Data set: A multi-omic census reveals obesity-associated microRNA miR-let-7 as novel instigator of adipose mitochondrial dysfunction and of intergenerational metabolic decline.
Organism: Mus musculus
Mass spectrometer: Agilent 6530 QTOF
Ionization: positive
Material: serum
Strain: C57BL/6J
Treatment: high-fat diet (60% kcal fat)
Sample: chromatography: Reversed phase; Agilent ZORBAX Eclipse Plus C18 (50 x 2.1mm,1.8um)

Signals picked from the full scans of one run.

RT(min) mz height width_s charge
3.91 110.010 1.5e3 6 -
3.91 677.351 8.7e2 2 -
3.91 142.962 6.7e2 8 -
3.92 90.507 1.1e3 4 -
3.92 156.041 9.4e2 5 -
3.92 322.133 8.8e2 2 -
3.92 158.083 7.8e2 3 -
3.93 461.086 1.6e3 2 -
3.93 327.105 1.5e3 2 -
3.93 467.106 1.1e3 2 -
3.93 419.315 8.7e2 12 -
3.93 677.857 8.3e2 2 -
3.93 109.075 8.2e2 11 -
3.93 139.963 7.5e2 7 -
3.93 253.064 7.4e2 2 -
3.93 274.126 7.2e2 2 -
3.93 146.117 4.0e3 2 -
3.93 136.050 2.4e3 3 -
3.93 400.255 1.2e3 1 -
3.94 384.222 2.3e3 2 -
3.94 406.205 1.8e3 2 -
3.94 330.088 9.3e2 2 -
3.94 524.243 7.5e2 2 -
3.94 116.069 7.4e2 2 -
3.94 149.987 7.0e2 17 -
3.95 158.963 2.6e3 7 -
3.95 229.155 2.2e3 4 1
3.95 86.096 6.9e2 3 -
3.96 171.113 2.6e3 1 -
3.96 253.125 2.4e3 2 -
3.96 270.156 2.2e3 2 -
3.96 235.116 2.0e3 2 -
3.96 349.142 1.6e3 3 -
3.96 291.087 1.0e3 2 -
3.96 207.986 7.3e2 10 -
3.96 318.153 2.0e3 2 -
3.96 389.135 1.1e3 3 -
3.96 165.111 9.2e2 2 -
3.96 144.035 8.3e2 2 -
3.96 159.971 8.0e2 6 -
3.96 128.069 7.9e2 14 -
3.96 181.987 7.1e2 5 -
3.97 298.097 4.3e3 2 -
3.97 421.145 4.2e3 2 -
3.97 304.176 2.5e3 1 -
3.97 443.129 1.6e3 1 -
3.97 88.509 7.8e2 8 -
3.97 154.967 1.2e3 5 -
3.97 399.128 8.6e2 2 -
3.98 89.060 2.0e3 3 -
3.98 827.758 1.3e3 1 3
3.98 855.100 1.1e3 3 -
3.98 151.096 9.8e2 2 -
3.98 372.189 9.4e2 2 -
3.98 412.881 8.8e2 2 -
3.98 855.421 6.9e2 3 -
3.98 709.938 3.0e3 3 -
3.98 827.931 2.3e3 3 3
3.98 139.053 2.0e3 2 -
3.98 828.601 1.7e3 3 -
3.98 284.207 1.6e3 2 -
3.98 177.113 1.5e3 2 -
3.98 276.180 1.5e3 2 -
3.98 621.314 1.3e3 1 -
3.98 993.508 1.3e3 3 -
3.98 621.453 1.1e3 3 -
3.98 412.552 1.1e3 3 -
3.98 993.716 9.3e2 3 -
3.98 993.902 8.5e2 2 -
3.98 994.113 7.8e2 3 -
3.99 133.086 3.9e3 4 -
3.99 710.077 2.9e3 3 -
3.99 710.214 2.4e3 3 -
3.99 323.104 2.2e3 2 -
3.99 406.207 1.2e3 3 -
3.99 110.014 1.0e3 6 -
3.99 621.440 1.0e3 3 -
3.99 733.370 9.7e2 3 -
3.99 709.796 2.7e3 2 -
3.99 710.068 2.5e3 4 -
3.99 348.071 7.7e2 3 -
3.99 142.961 7.6e2 2 -
3.99 140.961 6.8e2 11 -
4.00 223.116 3.2e3 2 -
4.00 321.151 2.4e3 4 1
4.00 242.011 1.5e3 2 -
4.00 710.356 1.4e3 3 -
4.00 129.056 1.4e3 2 -
4.00 195.994 8.5e2 3 -
4.00 585.794 4.3e3 2 2
4.00 316.196 1.8e3 2 -
4.00 111.044 1.4e3 1 -
4.00 535.233 1.1e3 2 -
4.01 178.115 1.7e3 2 -
4.02 653.635 4.0e3 2 3
4.02 463.108 3.4e3 1 -
4.02 493.908 3.2e3 2 3
4.02 790.440 1.2e3 2 -
4.02 150.525 7.4e2 2 -
4.02 990.933 6.8e2 2 -
